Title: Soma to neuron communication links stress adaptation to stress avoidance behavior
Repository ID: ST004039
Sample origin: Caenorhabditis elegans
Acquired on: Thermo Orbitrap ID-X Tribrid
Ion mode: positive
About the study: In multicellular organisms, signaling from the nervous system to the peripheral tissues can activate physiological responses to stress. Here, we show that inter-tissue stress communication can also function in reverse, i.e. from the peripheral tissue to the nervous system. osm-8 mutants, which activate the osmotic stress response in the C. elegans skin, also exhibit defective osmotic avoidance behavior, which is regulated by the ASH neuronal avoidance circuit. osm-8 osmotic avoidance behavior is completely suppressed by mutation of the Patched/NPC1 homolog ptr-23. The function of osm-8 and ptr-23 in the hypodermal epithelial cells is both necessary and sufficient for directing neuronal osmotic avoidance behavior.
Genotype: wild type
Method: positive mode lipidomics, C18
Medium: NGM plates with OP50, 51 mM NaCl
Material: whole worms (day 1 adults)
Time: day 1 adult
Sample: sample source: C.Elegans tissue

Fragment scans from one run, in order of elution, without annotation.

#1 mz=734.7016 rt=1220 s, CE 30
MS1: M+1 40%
88.1121 (999), 219.8847 (534), 329.8831 (502), 537.3839 (472), 574.6110 (546)

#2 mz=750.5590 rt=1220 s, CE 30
88.1119 (999), 102.1276 (43)

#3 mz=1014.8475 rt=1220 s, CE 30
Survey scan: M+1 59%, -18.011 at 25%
128.9641 (999), 155.2366 (760), 156.7105 (901), 226.4400 (832), 277.1597 (904)

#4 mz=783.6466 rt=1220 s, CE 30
83.0853 (46), 87.0727 (48), 88.1117 (44), 777.7816 (47), 783.6479 (999)

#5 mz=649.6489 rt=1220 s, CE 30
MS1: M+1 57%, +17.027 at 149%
81.0700 (496), 83.0855 (999), 88.1119 (971), 95.0857 (973), 97.1008 (506), 102.1272 (588), 109.1011 (788), 204.1398 (332), 323.0309 (337), 374.9621 (355)

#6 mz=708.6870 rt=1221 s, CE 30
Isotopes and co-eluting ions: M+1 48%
78.9980 (534), 88.1122 (899), 245.3083 (453), 551.3281 (861), 607.3979 (732), 690.7114 (999)

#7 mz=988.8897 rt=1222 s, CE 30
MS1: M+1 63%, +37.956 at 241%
204.1597 (999), 283.8387 (799), 445.7006 (883), 587.5107 (895)

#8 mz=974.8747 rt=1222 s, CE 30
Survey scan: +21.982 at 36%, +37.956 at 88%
102.1285 (999), 304.7523 (589)

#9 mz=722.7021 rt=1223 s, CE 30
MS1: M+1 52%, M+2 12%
88.1119 (756), 88.4093 (518), 92.9645 (474), 97.1012 (999), 216.4157 (560), 315.5110 (503)

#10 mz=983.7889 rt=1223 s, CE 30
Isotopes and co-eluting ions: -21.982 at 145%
104.9744 (520), 120.8743 (435), 257.9046 (504), 267.9270 (462), 310.3108 (896), 577.5601 (999)

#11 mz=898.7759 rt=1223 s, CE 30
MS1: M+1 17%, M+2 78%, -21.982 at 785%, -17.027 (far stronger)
95.0857 (627), 107.0856 (552), 119.0854 (587), 136.1217 (476), 150.0643 (477), 577.5112 (999), 578.5143 (610)

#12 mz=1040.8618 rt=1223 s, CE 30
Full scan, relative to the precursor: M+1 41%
129.8726 (810), 307.3354 (848), 389.2282 (943), 462.0573 (999), 476.3647 (866)

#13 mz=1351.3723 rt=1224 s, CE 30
149.0447 (821), 221.0842 (977), 225.0428 (794), 239.0945 (611), 281.0514 (466), 299.0615 (947), 341.0176 (361), 355.0695 (999), 356.0702 (352), 359.0285 (557)

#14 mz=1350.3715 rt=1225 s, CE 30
149.0448 (784), 221.0842 (834), 225.0427 (743), 239.0945 (621), 281.0509 (561), 285.0090 (308), 299.0615 (959), 341.0178 (372), 355.0698 (999), 359.0284 (707)

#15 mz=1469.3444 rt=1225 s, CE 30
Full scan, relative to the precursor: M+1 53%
203.5909 (801), 407.9525 (862), 568.7432 (784), 1053.7538 (999)

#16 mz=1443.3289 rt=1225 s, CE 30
187.8804 (998), 227.9174 (873), 451.5479 (943), 628.9521 (999)

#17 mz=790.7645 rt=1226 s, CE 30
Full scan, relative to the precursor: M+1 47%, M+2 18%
88.1119 (999)

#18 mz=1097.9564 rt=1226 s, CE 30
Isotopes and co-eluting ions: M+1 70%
121.1016 (273), 307.3015 (473), 310.3091 (999), 481.5373 (223), 558.1539 (226), 585.2100 (217), 589.5578 (558), 658.5535 (273)

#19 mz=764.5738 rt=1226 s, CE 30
88.1119 (999), 89.1152 (58), 102.1275 (249)

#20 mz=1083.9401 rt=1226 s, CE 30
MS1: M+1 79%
174.5784 (231), 202.5775 (239), 307.2999 (332), 310.3121 (999), 589.5583 (526)

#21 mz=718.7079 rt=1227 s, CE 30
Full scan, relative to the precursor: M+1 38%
88.1122 (999), 123.1161 (499), 142.8828 (490), 569.7420 (455), 696.3351 (469)

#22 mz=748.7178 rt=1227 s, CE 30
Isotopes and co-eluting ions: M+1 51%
88.1121 (999), 112.9344 (326), 132.8426 (329), 226.0121 (333), 308.9560 (332), 339.1110 (334), 432.6609 (357), 524.4670 (337), 544.1483 (388), 692.1003 (366)

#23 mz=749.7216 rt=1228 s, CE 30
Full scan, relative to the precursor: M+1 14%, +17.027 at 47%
88.1119 (999), 358.1799 (60), 513.6255 (57), 517.3209 (57)

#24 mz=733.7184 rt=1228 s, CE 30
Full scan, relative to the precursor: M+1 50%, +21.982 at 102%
88.1123 (999), 102.1275 (626), 133.0861 (763), 133.0996 (607), 234.8909 (582), 246.8293 (526)

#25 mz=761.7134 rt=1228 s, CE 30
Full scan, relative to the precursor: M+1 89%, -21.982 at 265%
88.1118 (999), 104.2278 (119), 271.9515 (102), 284.3768 (105), 715.1529 (107)

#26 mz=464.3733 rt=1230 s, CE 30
74.0962 (999), 88.1119 (998), 102.1278 (562), 368.7912 (142)

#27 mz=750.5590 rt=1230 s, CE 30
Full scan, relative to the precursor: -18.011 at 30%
88.1120 (999), 102.1283 (38), 362.9674 (31)

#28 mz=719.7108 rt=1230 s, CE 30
83.0859 (566), 88.1119 (711), 97.1010 (999), 102.1275 (596), 111.1169 (928), 125.1327 (523), 304.0779 (604), 349.3227 (563), 355.0484 (547), 541.1242 (658)

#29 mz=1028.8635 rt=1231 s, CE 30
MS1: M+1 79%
112.4414 (790), 123.5486 (807), 124.9701 (823), 186.9265 (837), 265.5421 (864), 622.5787 (999)

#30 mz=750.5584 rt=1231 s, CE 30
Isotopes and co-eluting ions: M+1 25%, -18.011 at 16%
88.1119 (999), 89.1152 (83), 102.1285 (54), 132.5761 (41)

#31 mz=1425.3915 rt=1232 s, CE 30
149.0448 (805), 221.0842 (999), 225.0428 (734), 239.0947 (680), 281.0509 (517), 285.0095 (359), 299.0617 (914), 341.0174 (379), 355.0698 (830), 359.0283 (625)

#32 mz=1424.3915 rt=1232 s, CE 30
149.0447 (653), 221.0843 (963), 225.0430 (724), 239.0951 (653), 281.0512 (627), 299.0616 (849), 341.0178 (363), 355.0701 (999), 359.0280 (651), 429.0898 (340)

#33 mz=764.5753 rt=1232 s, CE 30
88.1119 (429), 102.1275 (999)

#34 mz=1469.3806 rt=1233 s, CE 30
519.7476 (866), 944.1976 (999)

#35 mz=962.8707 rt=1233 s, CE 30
105.0694 (931), 161.4568 (779), 173.7065 (752), 358.2682 (806), 364.5977 (993), 617.5490 (999)

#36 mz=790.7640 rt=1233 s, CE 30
88.1120 (42), 102.1275 (999), 184.0736 (54)

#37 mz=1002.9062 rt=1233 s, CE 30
135.9020 (999), 208.9410 (955), 455.1100 (912), 524.3433 (835), 770.1270 (829), 848.8617 (872), 862.1000 (959)

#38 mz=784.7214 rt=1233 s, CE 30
109.1010 (887), 134.9601 (863), 275.7361 (952), 305.8689 (962), 567.3296 (999), 598.5070 (922), 655.6353 (990), 675.4879 (992), 679.2512 (936)

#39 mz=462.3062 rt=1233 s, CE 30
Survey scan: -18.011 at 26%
68.9238 (149), 88.1119 (999), 102.1273 (787), 300.2186 (154)

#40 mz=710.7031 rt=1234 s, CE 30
97.1011 (999), 102.1279 (826), 136.5018 (576), 265.9099 (660)

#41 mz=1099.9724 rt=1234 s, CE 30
117.9477 (887), 547.3074 (776), 748.7924 (999), 826.6219 (912)

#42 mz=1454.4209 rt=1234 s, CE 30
647.1151 (999), 702.6146 (878), 1019.0972 (926), 1347.1819 (901), 1432.7041 (865)

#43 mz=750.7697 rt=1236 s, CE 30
88.1119 (999), 102.1275 (66)

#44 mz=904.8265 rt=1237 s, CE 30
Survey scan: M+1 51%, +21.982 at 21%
102.1275 (999), 103.1309 (113), 121.1011 (30), 287.2367 (41), 339.2920 (31), 623.5028 (36)

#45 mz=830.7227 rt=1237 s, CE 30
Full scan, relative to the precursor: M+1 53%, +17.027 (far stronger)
95.0855 (983), 111.1169 (439), 121.1016 (440), 184.0740 (999), 250.2538 (765), 535.4710 (473), 545.4552 (764), 547.4722 (576), 563.5073 (406), 575.5070 (541)

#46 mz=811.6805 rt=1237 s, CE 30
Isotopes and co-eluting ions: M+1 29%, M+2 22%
95.0854 (42), 111.1166 (40), 123.1167 (40), 184.0724 (51), 259.9354 (31), 304.7365 (32), 366.0433 (33), 521.4553 (72), 543.4384 (65), 811.6761 (999)

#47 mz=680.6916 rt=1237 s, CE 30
75.8639 (726), 88.1118 (999), 94.9897 (799), 189.6177 (843)

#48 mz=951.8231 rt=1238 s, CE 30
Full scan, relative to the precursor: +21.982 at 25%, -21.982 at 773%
107.0856 (794), 135.1167 (839), 245.8166 (645), 311.3871 (891), 627.5228 (999), 629.5418 (780), 635.8853 (776)

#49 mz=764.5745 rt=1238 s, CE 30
88.1119 (147), 102.1275 (999)

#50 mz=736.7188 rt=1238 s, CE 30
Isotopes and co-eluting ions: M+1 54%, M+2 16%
82.7659 (520), 87.5102 (519), 88.1117 (999), 125.7336 (490), 143.8475 (430), 156.9930 (504), 161.6931 (500), 223.4608 (449)

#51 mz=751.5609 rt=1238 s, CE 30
88.1119 (999), 123.7287 (88), 226.8698 (74)

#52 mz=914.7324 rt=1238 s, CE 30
177.8153 (65), 514.7037 (59), 603.5281 (80), 646.4833 (124), 914.7275 (999)

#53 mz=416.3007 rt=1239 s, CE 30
88.1124 (999), 92.1111 (211), 102.1276 (744), 119.0849 (291)

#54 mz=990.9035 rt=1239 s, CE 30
146.0067 (231), 340.3213 (999), 368.3523 (574), 382.0626 (235), 619.2037 (237)

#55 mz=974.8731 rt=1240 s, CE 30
102.1276 (551), 109.1011 (455), 121.1007 (783), 190.0173 (444), 213.8846 (475), 316.1315 (460), 549.1866 (429), 603.5355 (645), 651.5366 (999)

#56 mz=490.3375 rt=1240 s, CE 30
56.8010 (170), 62.6976 (178), 71.0382 (163), 85.6467 (160), 88.1120 (999), 91.7533 (150), 96.4138 (159), 102.1277 (689), 109.7749 (168)

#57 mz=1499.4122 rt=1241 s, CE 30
221.0842 (999), 225.0432 (794), 239.0942 (647), 281.0514 (493), 285.0098 (267), 299.0622 (845), 341.0189 (266), 355.0702 (877), 356.0723 (279), 359.0294 (530)

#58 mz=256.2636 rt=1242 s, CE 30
61.0176 (127), 110.9829 (136), 126.8734 (122), 138.0513 (138), 194.0092 (157), 256.2631 (999)

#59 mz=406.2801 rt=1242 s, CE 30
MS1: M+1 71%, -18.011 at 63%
50.8274 (148), 64.4285 (165), 88.1119 (999), 99.6026 (183), 102.1273 (179), 123.1589 (158)

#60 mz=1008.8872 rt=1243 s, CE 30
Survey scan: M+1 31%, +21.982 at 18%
182.0159 (961), 254.2100 (834), 419.1062 (999)

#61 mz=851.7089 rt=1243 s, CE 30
95.0851 (49), 109.1004 (32), 250.8690 (27), 549.4888 (54), 552.4902 (26), 561.4857 (36), 583.4701 (65), 587.5036 (28), 609.4828 (47), 851.7089 (999)

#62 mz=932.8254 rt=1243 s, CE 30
102.1275 (999), 103.1309 (189)

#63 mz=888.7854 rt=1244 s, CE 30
93.0693 (589), 95.0852 (896), 121.1007 (586), 589.5161 (720), 590.5218 (547), 591.5253 (999), 592.5313 (950), 593.5328 (627), 601.5148 (578), 602.5145 (728)

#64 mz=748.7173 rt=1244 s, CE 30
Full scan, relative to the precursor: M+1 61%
83.0854 (414), 97.1010 (604), 111.1169 (999), 121.9161 (393)

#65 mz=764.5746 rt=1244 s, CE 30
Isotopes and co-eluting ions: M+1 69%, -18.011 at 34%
88.1121 (53), 102.1275 (999)

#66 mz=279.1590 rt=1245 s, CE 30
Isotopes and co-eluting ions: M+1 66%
60.0827 (92), 116.1578 (93), 144.1206 (100), 149.0230 (999)

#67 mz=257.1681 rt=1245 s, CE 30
51.0165 (169), 67.3628 (148), 68.5256 (193), 78.9502 (232), 111.5228 (162), 147.6817 (178), 257.1672 (999)

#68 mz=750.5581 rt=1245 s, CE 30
85.9150 (43), 88.1119 (999)

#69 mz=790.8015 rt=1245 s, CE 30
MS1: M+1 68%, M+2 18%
88.1119 (999), 89.0596 (33), 133.0851 (51), 184.0733 (126), 570.7173 (30), 682.1133 (35)

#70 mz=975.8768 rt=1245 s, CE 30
102.1274 (631), 121.1013 (799), 131.0855 (427), 201.1653 (381), 655.5651 (573), 656.5714 (999), 676.6079 (515)

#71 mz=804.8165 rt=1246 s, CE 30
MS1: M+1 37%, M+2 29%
88.1118 (101), 102.1274 (999), 184.0739 (128), 373.9970 (67)

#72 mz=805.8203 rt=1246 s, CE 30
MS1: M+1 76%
86.8730 (143), 89.1211 (153), 102.1278 (999), 160.8050 (146), 181.9892 (153), 184.0733 (158), 588.0413 (161)

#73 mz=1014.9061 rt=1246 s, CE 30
112.3274 (999), 113.4411 (905), 200.9357 (754), 267.6230 (952), 277.6316 (799), 630.0910 (924)

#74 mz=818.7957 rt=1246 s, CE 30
88.1120 (705), 95.0856 (999), 102.1278 (740), 111.1173 (510), 121.1010 (531), 135.1166 (554), 184.0730 (539), 533.4617 (444), 575.5031 (509), 576.5079 (474)

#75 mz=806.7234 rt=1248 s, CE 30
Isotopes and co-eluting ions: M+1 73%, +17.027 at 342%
88.1120 (479), 97.1013 (323), 102.1279 (736), 115.0541 (256), 137.1329 (302), 184.0737 (999), 521.4546 (798), 549.4904 (445), 563.5045 (364), 786.1940 (290)

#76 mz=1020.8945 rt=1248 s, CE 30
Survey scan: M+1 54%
113.2715 (999), 175.7337 (899), 198.6640 (970), 247.7440 (843)

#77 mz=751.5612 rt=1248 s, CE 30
88.1119 (999), 118.0320 (105), 219.0940 (111), 266.9929 (108), 324.0708 (120), 332.9600 (115), 435.3081 (113)

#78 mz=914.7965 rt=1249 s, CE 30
97.1008 (599), 109.1009 (468), 121.1018 (426), 590.5239 (999), 591.5338 (655), 592.5275 (503), 614.5230 (801), 615.5257 (821), 628.5351 (489), 629.5374 (841)

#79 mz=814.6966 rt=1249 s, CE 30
273.5230 (168), 325.5719 (168), 692.6864 (195), 814.6940 (999)

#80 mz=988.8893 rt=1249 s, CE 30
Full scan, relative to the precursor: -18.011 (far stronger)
215.2295 (445), 252.7961 (470), 525.8580 (464), 530.9457 (492), 617.5547 (999)

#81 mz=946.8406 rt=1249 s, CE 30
102.1275 (999), 103.1308 (174), 545.2969 (34)

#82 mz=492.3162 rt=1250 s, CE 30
88.1120 (81), 102.1275 (999)

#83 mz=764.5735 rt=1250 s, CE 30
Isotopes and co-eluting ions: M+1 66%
89.0018 (34), 102.1275 (999), 283.8969 (36), 339.0429 (34)

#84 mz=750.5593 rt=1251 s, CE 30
82.4790 (72), 88.1118 (999), 104.1340 (67), 131.4915 (58), 279.0361 (61)

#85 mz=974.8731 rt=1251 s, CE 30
102.1277 (458), 102.8977 (370), 121.0999 (384), 133.1007 (498), 203.0875 (377), 538.7026 (470), 655.5694 (999), 884.3890 (485), 895.6600 (409)

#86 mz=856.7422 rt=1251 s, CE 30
95.0855 (539), 97.1010 (252), 109.1013 (384), 121.1009 (376), 135.1168 (303), 261.2213 (271), 532.4820 (285), 587.5034 (350), 588.5086 (245), 856.7380 (999)

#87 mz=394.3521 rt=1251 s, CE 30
85.0507 (310), 88.1121 (999), 89.0595 (383), 195.1222 (335)

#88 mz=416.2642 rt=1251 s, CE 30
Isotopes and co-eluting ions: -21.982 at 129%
83.9108 (350), 88.1120 (999), 102.1277 (721), 321.1630 (382)

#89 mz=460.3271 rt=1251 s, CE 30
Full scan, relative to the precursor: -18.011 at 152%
88.1120 (999), 102.1278 (703), 119.0849 (458), 154.8939 (307), 159.0655 (608), 383.3161 (356)

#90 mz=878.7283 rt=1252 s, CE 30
96.9036 (267), 109.1004 (286), 292.7192 (247), 424.0411 (216), 780.9597 (240), 878.7355 (999)

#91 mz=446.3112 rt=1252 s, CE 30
71.9379 (267), 88.1121 (999), 102.1275 (593), 178.9850 (292)

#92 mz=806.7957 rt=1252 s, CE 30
88.1118 (872), 184.0736 (999), 226.9940 (463), 521.4526 (743)

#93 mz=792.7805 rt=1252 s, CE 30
95.1078 (492), 184.0735 (999), 243.7565 (475), 393.5939 (562)

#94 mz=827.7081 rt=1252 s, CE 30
101.0535 (137), 184.0737 (280), 353.1692 (167), 425.1144 (179), 728.0064 (170), 827.7043 (999)

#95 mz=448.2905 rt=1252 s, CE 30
61.0446 (300), 75.6917 (340), 77.9024 (288), 88.1120 (999), 89.1916 (256), 164.2503 (313)

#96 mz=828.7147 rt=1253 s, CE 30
159.0918 (311), 182.1937 (355), 453.4384 (310), 828.7195 (999)

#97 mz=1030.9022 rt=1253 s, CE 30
160.9290 (901), 214.2126 (999), 498.5543 (925), 745.6376 (952)

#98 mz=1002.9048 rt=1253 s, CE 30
138.8598 (649), 717.6591 (999)

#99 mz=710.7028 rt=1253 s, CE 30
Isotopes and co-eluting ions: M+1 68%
96.5618 (913), 445.3872 (874), 445.4669 (999)

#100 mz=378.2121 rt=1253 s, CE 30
54.0835 (878), 54.0896 (999), 62.6421 (843), 123.0663 (946), 144.5351 (788), 167.3389 (847), 272.4212 (901), 354.6420 (983)

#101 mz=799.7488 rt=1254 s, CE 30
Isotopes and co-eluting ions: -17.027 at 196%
95.0852 (849), 109.1008 (576), 184.0744 (999), 245.2530 (371), 452.9979 (428), 538.4832 (466), 539.4922 (791), 540.4969 (591), 553.5068 (442)

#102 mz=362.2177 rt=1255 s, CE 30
88.1129 (913), 155.1456 (999), 170.1753 (834), 216.1353 (841), 307.7394 (954)

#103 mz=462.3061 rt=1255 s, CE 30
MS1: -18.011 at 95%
75.0883 (476), 88.1119 (999), 102.1277 (486), 268.9554 (506), 302.9857 (486)

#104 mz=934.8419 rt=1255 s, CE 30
102.1275 (999), 103.1308 (189)

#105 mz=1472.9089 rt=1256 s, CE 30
220.5972 (981), 468.0529 (906), 507.1898 (999)

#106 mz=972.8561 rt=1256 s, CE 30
102.1275 (999), 103.1311 (141), 140.7865 (53), 208.3826 (58), 271.1085 (56), 309.4216 (66)

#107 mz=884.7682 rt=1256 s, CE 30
95.0856 (493), 97.1011 (322), 109.1009 (519), 121.1010 (292), 137.1319 (248), 250.2501 (237), 593.4160 (195), 601.5186 (293), 602.5226 (344), 884.7777 (999)

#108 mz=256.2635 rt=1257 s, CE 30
51.3220 (126), 89.6077 (140), 161.4703 (168), 245.0589 (153), 256.2639 (999)

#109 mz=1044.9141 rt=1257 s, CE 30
197.1878 (723), 358.6701 (999), 750.1799 (914), 934.8092 (894)

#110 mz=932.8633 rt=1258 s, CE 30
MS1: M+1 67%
102.1275 (999)

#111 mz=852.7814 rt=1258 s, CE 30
95.0855 (728), 109.1010 (485), 551.4930 (933), 552.4988 (963), 564.5084 (486), 565.5123 (704), 566.5170 (999), 567.5200 (705), 591.5278 (733), 593.5303 (516)

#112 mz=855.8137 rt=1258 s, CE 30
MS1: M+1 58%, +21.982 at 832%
92.8914 (740), 97.8653 (708), 250.2545 (999), 730.4788 (853), 731.1540 (925)

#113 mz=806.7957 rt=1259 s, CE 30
88.1120 (371), 184.0738 (999), 211.1361 (314)

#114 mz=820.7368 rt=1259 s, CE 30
121.1012 (381), 184.0735 (433), 271.9067 (342), 535.4714 (999)

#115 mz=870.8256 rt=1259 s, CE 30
95.0854 (798), 101.0641 (804), 109.1018 (867), 196.1634 (891), 268.2580 (725), 604.9511 (999)

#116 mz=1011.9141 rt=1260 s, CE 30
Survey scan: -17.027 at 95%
229.9742 (986), 445.9868 (999)

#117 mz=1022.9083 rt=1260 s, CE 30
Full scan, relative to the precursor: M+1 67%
131.6476 (775), 161.4007 (862), 162.0941 (781), 235.9802 (999), 253.5960 (902)

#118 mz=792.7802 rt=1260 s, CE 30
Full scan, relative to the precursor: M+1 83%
102.1277 (999), 161.1260 (308), 184.0743 (446), 196.0255 (307), 375.6718 (278), 611.6761 (278)
